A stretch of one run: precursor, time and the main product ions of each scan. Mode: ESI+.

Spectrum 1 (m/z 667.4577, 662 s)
m/z 667.456 | 1000 / 447.298 | 38 / 505.333 | 35 / 438.294 | 29 / 467.318 | 27 / 409.270 | 26 / 351.225 | 25 / 389.251 | 22 / 563.363 | 20 / 496.835 | 19 / 186.128 | 19 / 438.794 | 19 / 496.325 | 19 / 448.301 | 18 / 506.345 | 18 / 621.417 | 17 / 117.090 | 16 / 409.774 | 16 / 445.290 | 16 / 203.091 | 15 / 174.075 | 15 / 387.238 | 15 / 175.136 | 14 / 390.263 | 14 / 612.422 | 13 / 468.315 | 13 / 342.217 | 12 / 619.405 | 12 / 156.098 | 12 / 408.261 | 11 / 351.731 | 11.

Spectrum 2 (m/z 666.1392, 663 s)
m/z 621.424 | 1000 / 447.290 | 835 / 467.312 | 820 / 505.340 | 796 / 313.197 | 749 / 117.093 | 733 / 389.257 | 733 / 380.246 | 702 / 496.325 | 686 / 115.076 | 670 / 525.855 | 663 / 525.352 | 651 / 438.288 | 612 / 554.378 | 592 / 157.101 | 557 / 563.378 | 541 / 409.267 | 537 / 496.828 | 506 / 664.481 | 439 / 466.308 | 435 / 409.774 | 416 / 503.323 | 412 / 622.423 | 404 / 526.355 | 380 / 331.214 | 373 / 663.450 | 361 / 186.125 | 357 / 379.244 | 337 / 380.749 | 337.

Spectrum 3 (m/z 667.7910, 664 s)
m/z 667.791 | 1000 / 447.298 | 40 / 621.422 | 37 / 505.340 | 27 / 438.290 | 27 / 409.270 | 25 / 525.356 | 24 / 467.314 | 24 / 563.378 | 22 / 389.253 | 21 / 496.339 | 20 / 117.090 | 16 / 438.795 | 14 / 525.852 | 14 / 448.297 | 14 / 186.126 | 13 / 313.200 | 13 / 506.347 | 13 / 380.751 | 13 / 380.248 | 13 / 622.424 | 12 / 583.902 | 10 / 157.106 | 10 / 351.222 | 10 / 666.202 | 10 / 554.380 | 10 / 467.805 | 10 / 583.394 | 10 / 496.831 | 9 / 322.202 | 9 / 641.448 | 9.

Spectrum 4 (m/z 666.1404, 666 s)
m/z 438.291 | 1000 / 447.297 | 986 / 621.417 | 862 / 505.339 | 757 / 380.247 | 728 / 496.328 | 716 / 409.269 | 690 / 389.255 | 646 / 563.380 | 627 / 525.352 | 590 / 467.814 | 555 / 467.309 | 553 / 331.211 | 532 / 351.228 | 512 / 438.792 | 506 / 117.091 | 450 / 175.133 | 391 / 429.286 | 364 / 186.125 | 341 / 313.201 | 341 / 409.771 | 322 / 203.093 | 321 / 380.748 | 311 / 233.173 | 308 / 400.268 | 302 / 554.373 | 288 / 215.151 | 256 / 622.428 | 247 / 261.136 | 232 / 342.222 | 226.

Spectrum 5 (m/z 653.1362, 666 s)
m/z 337.107 | 1000 / 108.085 | 459 / 117.091 | 257 / 137.107 | 233 / 338.108 | 224 / 175.136 | 220 / 447.297 | 184 / 166.130 | 159 / 621.422 | 148 / 233.177 | 145 / 505.333 | 140 / 563.381 | 140 / 115.074 | 128 / 157.122 | 126 / 99.080 | 115 / 389.259 | 115 / 195.150 | 97 / 506.358 | 86 / 157.106 | 79 / 387.241 | 76 / 649.437 | 73 / 331.209 | 71 / 87.045 | 70 / 445.281 | 68 / 564.389 | 67 / 313.201 | 64 / 291.215 | 59 / 390.258 | 55 / 429.280 | 53 / 622.440 | 52 / 215.149 | 51 / 176.136 | 47 / 603.420 | 45 / 487.329 | 44 / 371.244 | 43 / 186.125 | 42.

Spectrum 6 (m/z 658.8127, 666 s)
m/z 438.293 | 1000 / 409.270 | 824 / 467.315 | 758 / 389.253 | 711 / 447.296 | 679 / 380.247 | 555 / 496.332 | 494 / 505.339 | 442 / 563.380 | 439 / 438.793 | 407 / 467.815 | 375 / 409.770 | 368 / 525.353 | 360 / 351.226 | 340 / 117.092 | 337 / 313.200 | 333 / 175.135 | 325 / 496.833 | 311 / 371.247 | 286 / 525.850 | 286 / 621.416 | 256 / 554.377 | 236 / 331.212 | 234 / 448.293 | 215 / 233.178 | 201 / 466.305 | 190 / 186.127 | 186 / 380.749 | 186 / 583.390 | 180 / 437.283 | 176 / 545.371 | 175 / 506.348 | 173 / 497.331 | 168 / 495.330 | 168 / 554.881 | 164 / 503.327 | 159.

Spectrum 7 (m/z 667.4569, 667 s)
m/z 667.457 | 1000 / 438.291 | 34 / 409.267 | 33 / 467.311 | 28 / 447.297 | 27 / 505.335 | 25 / 621.419 | 24 / 389.254 | 23 / 563.375 | 23 / 525.357 | 23 / 496.333 | 18 / 380.250 | 15 / 496.837 | 14 / 351.226 | 14 / 438.795 | 13 / 371.244 | 13 / 175.135 | 12 / 525.858 | 11 / 554.377 | 11 / 117.092 | 11 / 186.128 | 11 / 174.073 | 10 / 331.210 | 10 / 622.425 | 10 / 313.202 | 10 / 233.177 | 9 / 429.288 | 9 / 157.122 | 8 / 506.342 | 8 / 583.397 | 7.

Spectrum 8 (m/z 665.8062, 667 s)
m/z 409.271 | 1000 / 438.291 | 998 / 447.298 | 995 / 389.256 | 900 / 467.312 | 848 / 621.421 | 840 / 563.381 | 833 / 505.338 | 791 / 117.092 | 719 / 467.812 | 661 / 175.135 | 632 / 380.246 | 598 / 525.357 | 556 / 351.226 | 524 / 438.794 | 466 / 186.127 | 440 / 157.103 | 439 / 448.300 | 435 / 554.376 | 419 / 331.213 | 398 / 496.832 | 385 / 380.753 | 376 / 496.328 | 371 / 506.345 | 366 / 622.417 | 342 / 203.095 | 336 / 409.772 | 336 / 261.136 | 329 / 371.244 | 326 / 215.146 | 323 / 313.201 | 289.

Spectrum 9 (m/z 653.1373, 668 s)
m/z 337.108 | 1000 / 108.086 | 473 / 447.295 | 362 / 175.134 | 291 / 505.336 | 251 / 137.108 | 233 / 563.378 | 224 / 117.092 | 210 / 621.422 | 208 / 157.122 | 196 / 233.177 | 178 / 338.109 | 156 / 115.074 | 154 / 99.082 | 145 / 389.257 | 139 / 195.150 | 137 / 157.103 | 131 / 166.130 | 128 / 331.216 | 111 / 87.042 | 96 / 564.393 | 90 / 545.371 | 88 / 313.200 | 87 / 291.219 | 74 / 448.298 | 69 / 177.124 | 65 / 506.346 | 63 / 186.126 | 62 / 215.145 | 58 / 234.179 | 57 / 649.787 | 57 / 649.446 | 55 / 503.323 | 52 / 273.173 | 49 / 619.409 | 46 / 622.401 | 45.

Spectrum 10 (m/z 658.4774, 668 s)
m/z 467.314 | 1000 / 438.291 | 929 / 409.268 | 818 / 389.253 | 708 / 447.296 | 685 / 496.332 | 681 / 525.355 | 531 / 380.248 | 470 / 175.134 | 461 / 351.230 | 425 / 505.336 | 422 / 467.809 | 386 / 621.421 | 383 / 496.834 | 359 / 409.771 | 354 / 186.128 | 353 / 563.381 | 341 / 313.201 | 338 / 380.751 | 318 / 233.175 | 301 / 554.878 | 300 / 438.793 | 295 / 448.294 | 284 / 371.241 | 276 / 583.400 | 274 / 487.328 | 270 / 117.092 | 265 / 554.373 | 263 / 331.210 | 249 / 342.223 | 241 / 497.342 | 216 / 322.207 | 201 / 157.106 | 198 / 506.343 | 188 / 408.259 | 185 / 525.858 | 174.

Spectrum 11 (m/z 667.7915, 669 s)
m/z 667.792 | 1000 / 409.269 | 29 / 467.313 | 29 / 389.255 | 28 / 447.296 | 26 / 438.289 | 26 / 563.378 | 24 / 505.337 | 22 / 621.422 | 21 / 496.333 | 20 / 380.251 | 19 / 525.351 | 14 / 438.795 | 13 / 496.831 | 13 / 554.375 | 12 / 525.858 | 12 / 467.814 | 12 / 117.092 | 12 / 351.228 | 11 / 622.427 | 10 / 174.073 | 9 / 233.176 | 9 / 380.747 | 8 / 331.214 | 8 / 175.136 | 8 / 564.383 | 8 / 313.203 | 8 / 409.769 | 7 / 232.115 | 7 / 448.302 | 7 / 186.125 | 7.

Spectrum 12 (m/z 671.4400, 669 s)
m/z 668.126 | 1000 / 667.792 | 786 / 668.460 | 548 / 668.794 | 174 / 667.460 | 61 / 669.130 | 52.

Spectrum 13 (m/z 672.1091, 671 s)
m/z 668.460 | 1000 / 668.794 | 628 / 669.130 | 246 / 668.130 | 173 / 669.459 | 80 / 621.422 | 68 / 672.114 | 65 / 563.381 | 57 / 667.782 | 45 / 249.064 | 43 / 505.336 | 42 / 669.796 | 41.

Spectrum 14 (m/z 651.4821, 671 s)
m/z 337.108 | 1000 / 108.086 | 626 / 648.442 | 588 / 648.112 | 451 / 175.137 | 383 / 447.299 | 349 / 117.092 | 292 / 137.108 | 274 / 115.075 | 256 / 505.338 | 247 / 648.780 | 243 / 389.255 | 228 / 157.124 | 217 / 166.128 | 213 / 621.419 | 198 / 233.176 | 194 / 563.374 | 190 / 338.111 | 157 / 448.297 | 140 / 99.080 | 127 / 195.148 | 120 / 87.042 | 116 / 331.215 | 116 / 649.113 | 107 / 313.202 | 84 / 186.125 | 81 / 234.180 | 81 / 429.284 | 79 / 176.138 | 75 / 506.344 | 73 / 487.328 | 73 / 291.221 | 71 / 157.087 | 70 / 101.101 | 69 / 177.119 | 65 / 79.062 | 64.

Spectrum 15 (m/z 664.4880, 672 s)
m/z 438.290 | 1000 / 467.310 | 752 / 409.269 | 741 / 447.297 | 741 / 389.255 | 658 / 621.421 | 612 / 563.381 | 575 / 505.340 | 522 / 496.335 | 502 / 380.251 | 473 / 496.833 | 450 / 438.794 | 438 / 525.357 | 408 / 380.751 | 369 / 467.814 | 367 / 409.771 | 356 / 117.091 | 335 / 331.210 | 286 / 554.372 | 270 / 371.241 | 268 / 342.221 | 267 / 525.854 | 241 / 313.203 | 234 / 351.226 | 230 / 410.274 | 227 / 351.730 | 226 / 175.134 | 221 / 429.287 | 210 / 583.397 | 203 / 157.103 | 201 / 448.300 | 186 / 466.301 | 184 / 564.387 | 176 / 622.424 | 175 / 603.410 | 166.

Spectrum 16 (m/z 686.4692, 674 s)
m/z 686.466 | 1000 / 467.313 | 92 / 438.288 | 84 / 447.296 | 83 / 380.255 | 80 / 337.104 | 72 / 232.115 | 68 / 505.341 | 67 / 679.468 | 65 / 545.364 | 57 / 667.791 | 57 / 389.249 | 56 / 525.855 | 56.

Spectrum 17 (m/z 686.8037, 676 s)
m/z 686.805 | 1000 / 447.293 | 67 / 467.311 | 61 / 496.331 | 51 / 331.216 | 49 / 409.773 | 49 / 175.134 | 49 / 505.336 | 49 / 261.134 | 48 / 337.107 | 48 / 380.253 | 44 / 667.462 | 41 / 233.107 | 40 / 409.265 | 34 / 621.421 | 34 / 679.463 | 34 / 115.075 | 32 / 584.404 | 32 / 157.122 | 31 / 438.290 | 30 / 290.151 | 30.

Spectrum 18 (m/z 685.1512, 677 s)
m/z 563.377 | 1000 / 409.272 | 708 / 438.284 | 513 / 679.468 | 484 / 337.111 | 450 / 175.139 | 437 / 496.334 | 403 / 505.339 | 403 / 117.093 | 387 / 622.433 | 377 / 681.470 | 374 / 447.296 | 368 / 389.251 | 324 / 186.126 | 314 / 525.349 | 296 / 261.134 | 292 / 290.156 | 289 / 157.105 | 283 / 466.305 | 271 / 467.323 | 264 / 466.807 | 245 / 677.448 | 242 / 115.075 | 239 / 496.831 | 239.

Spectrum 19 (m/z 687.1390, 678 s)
m/z 687.137 | 1000 / 447.291 | 56 / 679.465 | 46 / 389.255 | 39 / 380.251 | 38 / 409.260 | 36 / 563.382 | 35 / 438.289 | 34 / 496.324 | 31 / 467.311 | 31 / 621.416 | 27 / 117.094 | 25 / 438.790 | 23 / 467.808 | 23 / 525.357 | 20 / 505.333 | 20 / 337.106 | 17 / 554.371 | 17 / 409.776 | 16 / 496.837 | 16 / 380.753 | 15 / 685.421 | 15 / 524.350 | 15 / 313.199 | 14 / 351.730 | 14 / 564.378 | 14 / 261.140 | 13 / 680.469 | 13 / 215.147 | 13 / 506.342 | 13 / 175.072 | 12.

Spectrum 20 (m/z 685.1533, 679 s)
m/z 438.287 | 1000 / 467.311 | 887 / 679.459 | 792 / 409.273 | 790 / 447.295 | 752 / 505.337 | 590 / 525.352 | 539 / 621.419 | 525 / 203.094 | 501 / 563.377 | 428 / 496.324 | 388 / 438.798 | 380 / 371.242 | 345 / 186.123 | 337 / 313.199 | 337 / 380.247 | 334 / 351.227 | 315 / 380.752 | 296 / 409.771 | 280 / 387.236 | 272 / 495.322 | 272 / 351.729 | 264 / 619.411 | 256 / 342.219 | 253 / 506.336 | 248 / 682.555 | 248 / 337.107 | 243 / 496.829 | 243 / 583.385 | 243 / 157.125 | 237 / 448.299 | 232 / 244.170 | 229.

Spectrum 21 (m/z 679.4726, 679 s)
m/z 365.140 | 1000 / 677.126 | 546 / 676.784 | 486 / 677.454 | 366 / 337.108 | 356 / 366.138 | 230 / 677.797 | 225 / 496.331 | 171 / 380.249 | 160 / 186.125 | 156 / 409.270 | 130 / 409.764 | 117 / 351.230 | 111 / 447.293 | 108 / 117.092 | 105 / 467.311 | 104 / 438.290 | 99 / 621.417 | 98 / 525.351 | 95 / 379.236 | 91 / 380.754 | 89 / 505.338 | 88 / 389.255 | 85 / 524.354 | 84 / 408.263 | 81 / 525.853 | 77 / 466.307 | 75 / 371.249 | 73 / 233.175 | 72 / 338.111 | 72 / 175.133 | 69 / 563.385 | 68 / 445.280 | 63 / 429.290 | 63 / 679.475 | 62 / 410.275 | 60.

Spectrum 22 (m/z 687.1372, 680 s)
m/z 687.137 | 1000 / 679.468 | 40 / 438.287 | 40 / 467.312 | 39 / 389.256 | 34 / 563.377 | 33 / 621.422 | 33 / 438.792 | 30 / 467.812 | 29 / 117.092 | 26 / 505.345 | 23 / 496.328 | 23 / 496.833 | 21 / 380.250 | 20 / 447.295 | 19 / 554.372 | 17 / 680.467 | 17 / 313.200 | 17 / 409.262 | 16 / 409.768 | 15 / 525.849 | 15 / 331.208 | 14 / 503.322 | 14 / 525.356 | 13 / 506.342 | 12 / 564.385 | 12 / 622.433 | 12 / 175.132 | 12 / 99.081 | 11 / 351.232 | 10.

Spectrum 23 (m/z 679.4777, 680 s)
m/z 365.139 | 1000 / 677.120 | 636 / 337.107 | 461 / 676.789 | 443 / 677.456 | 406 / 438.289 | 317 / 447.298 | 281 / 366.141 | 253 / 496.329 | 198 / 677.795 | 177 / 467.314 | 169 / 380.248 | 160 / 389.254 | 160 / 409.774 | 148 / 409.270 | 141 / 438.798 | 141 / 505.335 | 116 / 115.076 | 103 / 157.124 | 93 / 563.369 | 92 / 157.104 | 88 / 467.813 | 87 / 338.108 | 84 / 554.377 | 83 / 525.347 | 80 / 313.206 | 77 / 342.221 | 77 / 496.832 | 77 / 621.423 | 76 / 186.127 | 75 / 99.078 | 69 / 175.137 | 69 / 117.087 | 65 / 400.263 | 64 / 331.212 | 63 / 554.871 | 61.

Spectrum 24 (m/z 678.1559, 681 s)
m/z 365.139 | 1000 / 337.108 | 632 / 438.293 | 232 / 525.352 | 228 / 409.271 | 221 / 366.142 | 212 / 496.331 | 189 / 447.294 | 186 / 467.304 | 178 / 380.251 | 174 / 505.334 | 171 / 389.256 | 157 / 525.858 | 153 / 621.417 | 149 / 438.790 | 144 / 408.264 | 134 / 496.832 | 118 / 233.179 | 111 / 186.126 | 104 / 495.322 | 104 / 487.330 | 100 / 661.456 | 93 / 516.345 | 87 / 371.244 | 85 / 466.810 | 80 / 157.103 | 79 / 524.347 | 77 / 350.223 | 77 / 115.077 | 75 / 313.198 | 73 / 524.841 | 71 / 583.390 | 71 / 554.387 | 71 / 437.784 | 69 / 331.217 | 68 / 351.225 | 68.

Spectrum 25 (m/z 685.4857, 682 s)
m/z 409.270 | 1000 / 467.310 | 883 / 438.291 | 828 / 389.256 | 732 / 679.466 | 726 / 563.380 | 647 / 621.420 | 610 / 496.330 | 528 / 505.339 | 517 / 467.812 | 512 / 447.299 | 485 / 380.248 | 439 / 409.771 | 434 / 313.196 | 410 / 186.127 | 398 / 525.350 | 388 / 496.834 | 377 / 175.136 | 367 / 680.470 | 359 / 448.298 | 348 / 371.244 | 336 / 554.388 | 291 / 622.427 | 282 / 117.091 | 279 / 497.335 | 271 / 564.387 | 271 / 525.857 | 230 / 503.323 | 221 / 351.228 | 219 / 331.213 | 218 / 244.170 | 197 / 408.263 | 188 / 429.282 | 180.

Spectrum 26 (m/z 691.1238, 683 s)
m/z 687.472 | 1000 / 687.807 | 773 / 688.141 | 409 / 687.134 | 147 / 688.474 | 115.

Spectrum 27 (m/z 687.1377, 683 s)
m/z 687.138 | 1000 / 438.291 | 39 / 409.272 | 38 / 679.466 | 34 / 505.338 | 34 / 447.295 | 29 / 621.421 | 27 / 563.377 | 25 / 467.311 | 25 / 389.253 | 25 / 380.247 | 24 / 496.332 | 24 / 438.792 | 23 / 467.809 | 21 / 525.356 | 20 / 496.838 | 19 / 117.091 | 18 / 175.134 | 15 / 554.376 | 15 / 554.882 | 13 / 400.266 | 13 / 380.748 | 13 / 371.241 | 13 / 313.202 | 13 / 331.209 | 12 / 99.080 | 12 / 448.301 | 11 / 186.120 | 11 / 622.430 | 10 / 157.124 | 10 / 351.229 | 10 / 525.854 | 9 / 680.469 | 9 / 215.148 | 9 / 564.385 | 9 / 342.222 | 9.

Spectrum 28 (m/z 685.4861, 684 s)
m/z 438.290 | 1000 / 621.421 | 881 / 679.460 | 871 / 409.270 | 862 / 505.337 | 843 / 389.256 | 759 / 563.378 | 732 / 467.313 | 730 / 447.295 | 704 / 496.331 | 546 / 380.245 | 497 / 117.093 | 487 / 496.834 | 483 / 313.199 | 459 / 680.464 | 441 / 467.813 | 436 / 438.790 | 417 / 409.770 | 408 / 554.373 | 369 / 525.355 | 362 / 351.227 | 358 / 371.245 | 349 / 175.135 | 347 / 583.393 | 311 / 157.103 | 303 / 622.430 | 300 / 273.190 | 291 / 342.221 | 288 / 525.860 | 276 / 186.126 | 272 / 564.383 | 269 / 233.179 | 240 / 554.876 | 237 / 380.752 | 233.

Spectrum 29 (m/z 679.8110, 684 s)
m/z 365.138 | 1000 / 496.332 | 756 / 467.309 | 686 / 438.289 | 672 / 337.106 | 658 / 447.296 | 622 / 409.271 | 571 / 380.247 | 482 / 525.348 | 473 / 409.773 | 396 / 505.335 | 389 / 389.252 | 365 / 676.788 | 343 / 467.815 | 327 / 438.790 | 320 / 677.457 | 315 / 554.372 | 305 / 677.118 | 296 / 621.423 | 289 / 525.854 | 289 / 496.833 | 285 / 117.091 | 275 / 351.231 | 228 / 331.211 | 223 / 366.139 | 220 / 563.377 | 220 / 371.237 | 200 / 583.398 | 182 / 400.264 | 173 / 186.121 | 166 / 583.895 | 164 / 554.882 | 155 / 175.135 | 147 / 524.347 | 144 / 351.723 | 143 / 380.750 | 140.

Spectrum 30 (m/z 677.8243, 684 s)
m/z 365.138 | 1000 / 380.248 | 658 / 409.271 | 461 / 438.292 | 457 / 467.311 | 433 / 447.296 | 420 / 337.104 | 397 / 496.330 | 367 / 389.253 | 342 / 525.354 | 332 / 351.230 | 290 / 409.772 | 279 / 117.093 | 257 / 505.338 | 249 / 438.790 | 224 / 467.817 | 212 / 351.730 | 184 / 186.128 | 178 / 554.372 | 164 / 175.134 | 162 / 496.829 | 162 / 366.145 | 159 / 563.382 | 158 / 331.215 | 157 / 525.853 | 156 / 554.876 | 146 / 621.414 | 142 / 497.340 | 141 / 439.293 | 141 / 622.429 | 130 / 380.748 | 128 / 437.284 | 126 / 313.201 | 118 / 233.177 | 118 / 468.312 | 109 / 371.244 | 105.

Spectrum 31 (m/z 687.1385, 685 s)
m/z 687.138 | 1000 / 438.289 | 43 / 679.464 | 38 / 409.270 | 33 / 447.294 | 32 / 467.312 | 31 / 496.334 | 27 / 505.336 | 27 / 389.256 | 26 / 380.247 | 25 / 563.381 | 24 / 554.373 | 22 / 621.419 | 20 / 496.835 | 19 / 438.788 | 17 / 525.353 | 16 / 467.813 | 16 / 117.091 | 16 / 351.227 | 15 / 409.775 | 14 / 175.134 | 14 / 371.239 | 14 / 525.855 | 12 / 622.422 | 12 / 680.467 | 10 / 313.200 | 10 / 380.749 | 7 / 157.105 | 7 / 582.388 | 7 / 342.221 | 7 / 448.298 | 7 / 186.127 | 7 / 583.398 | 7.

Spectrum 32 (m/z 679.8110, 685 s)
m/z 365.139 | 1000 / 438.289 | 956 / 409.271 | 882 / 380.248 | 710 / 467.311 | 706 / 447.296 | 695 / 496.331 | 657 / 337.108 | 587 / 467.813 | 538 / 117.091 | 525 / 389.252 | 494 / 175.136 | 452 / 351.227 | 449 / 563.379 | 448 / 505.338 | 412 / 409.773 | 405 / 371.245 | 390 / 438.793 | 381 / 366.144 | 375 / 621.420 | 374 / 313.201 | 346 / 186.125 | 329 / 554.371 | 318 / 525.856 | 292 / 525.357 | 275 / 496.828 | 273 / 233.177 | 248 / 677.411 | 233 / 677.457 | 231 / 641.437 | 223 / 371.744 | 213 / 448.293 | 208 / 526.361 | 205 / 677.120 | 202 / 506.338 | 196 / 554.876 | 189.

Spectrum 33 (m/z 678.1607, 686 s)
m/z 365.140 | 1000 / 438.288 | 513 / 467.315 | 490 / 447.298 | 469 / 409.272 | 463 / 496.332 | 463 / 337.108 | 462 / 505.337 | 325 / 380.249 | 284 / 525.357 | 272 / 389.254 | 269 / 117.090 | 248 / 351.228 | 214 / 438.795 | 211 / 366.142 | 210 / 563.380 | 201 / 496.841 | 195 / 525.856 | 195 / 467.817 | 194 / 621.421 | 187 / 554.374 | 162 / 233.176 | 160 / 313.203 | 154 / 157.121 | 148 / 371.244 | 139 / 661.454 | 138 / 175.134 | 135 / 380.749 | 135 / 186.123 | 129 / 641.434 | 114 / 466.300 | 110 / 468.317 | 108 / 215.146 | 107 / 331.211 | 107 / 410.270 | 103 / 342.725 | 101.

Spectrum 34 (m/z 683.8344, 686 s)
m/z 409.268 | 1000 / 447.294 | 981 / 438.291 | 940 / 467.310 | 925 / 380.248 | 769 / 679.466 | 635 / 496.332 | 615 / 505.337 | 586 / 621.417 | 584 / 438.792 | 584 / 389.249 | 570 / 525.352 | 541 / 117.091 | 533 / 563.374 | 498 / 496.834 | 404 / 351.228 | 398 / 409.770 | 383 / 467.809 | 377 / 525.855 | 360 / 680.468 | 310 / 554.376 | 293 / 390.259 | 286 / 371.243 | 273 / 497.337 | 267 / 186.126 | 266 / 313.202 | 262 / 233.175 | 256 / 380.752 | 256 / 468.318 | 241 / 175.135 | 240 / 366.143 | 240 / 554.876 | 217 / 583.394 | 212 / 622.423 | 209 / 526.356 | 209 / 641.438 | 205.

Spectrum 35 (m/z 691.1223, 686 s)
m/z 687.474 | 1000 / 687.807 | 672 / 688.142 | 342 / 687.135 | 121 / 688.473 | 88.

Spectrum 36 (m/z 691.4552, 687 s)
m/z 687.806 | 1000 / 688.142 | 736 / 688.475 | 281 / 687.467 | 196 / 688.811 | 110 / 691.460 | 59 / 505.338 | 47 / 174.072 | 45 / 679.457 | 44 / 621.419 | 40.

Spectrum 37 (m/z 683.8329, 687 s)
m/z 438.292 | 1000 / 447.295 | 855 / 380.248 | 822 / 409.270 | 811 / 679.462 | 742 / 505.339 | 724 / 467.311 | 687 / 389.251 | 656 / 621.419 | 623 / 467.812 | 587 / 525.355 | 523 / 496.834 | 521 / 563.377 | 511 / 496.331 | 476 / 438.793 | 453 / 117.091 | 431 / 554.379 | 374 / 583.394 | 351 / 525.851 | 339 / 680.463 | 330 / 157.103 | 323 / 554.876 | 317 / 313.201 | 315 / 351.227 | 313 / 409.773 | 309 / 233.178 | 299 / 380.750 | 281 / 186.125 | 280 / 448.298 | 270 / 371.244 | 255 / 612.416 | 254 / 622.424 | 236 / 331.213 | 231 / 506.343 | 225 / 526.354 | 224 / 342.222 | 217.

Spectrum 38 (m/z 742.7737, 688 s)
m/z 687.137 | 1000 / 686.803 | 668 / 687.473 | 527 / 687.805 | 208 / 688.139 | 70.

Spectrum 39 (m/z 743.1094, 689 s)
m/z 687.139 | 1000 / 686.803 | 928 / 687.473 | 772 / 687.806 | 278 / 688.141 | 121 / 688.486 | 51.

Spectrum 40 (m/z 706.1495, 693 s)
m/z 706.147 | 1000 / 365.139 | 483 / 366.145 | 72 / 686.799 | 57 / 409.262 | 55 / 621.423 | 52 / 505.348 | 49 / 679.465 | 48 / 563.376 | 46 / 496.330 | 44 / 467.316 | 41 / 554.376 | 39 / 380.251 | 38 / 677.452 | 37 / 115.077 | 36 / 525.353 | 35 / 174.073 | 35 / 175.139 | 34 / 380.747 | 33 / 367.143 | 32 / 438.292 | 32 / 506.344 | 31 / 468.318 | 31 / 117.091 | 30 / 467.822 | 30.

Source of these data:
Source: Homo sapiens
Instrument: maXis
Preparation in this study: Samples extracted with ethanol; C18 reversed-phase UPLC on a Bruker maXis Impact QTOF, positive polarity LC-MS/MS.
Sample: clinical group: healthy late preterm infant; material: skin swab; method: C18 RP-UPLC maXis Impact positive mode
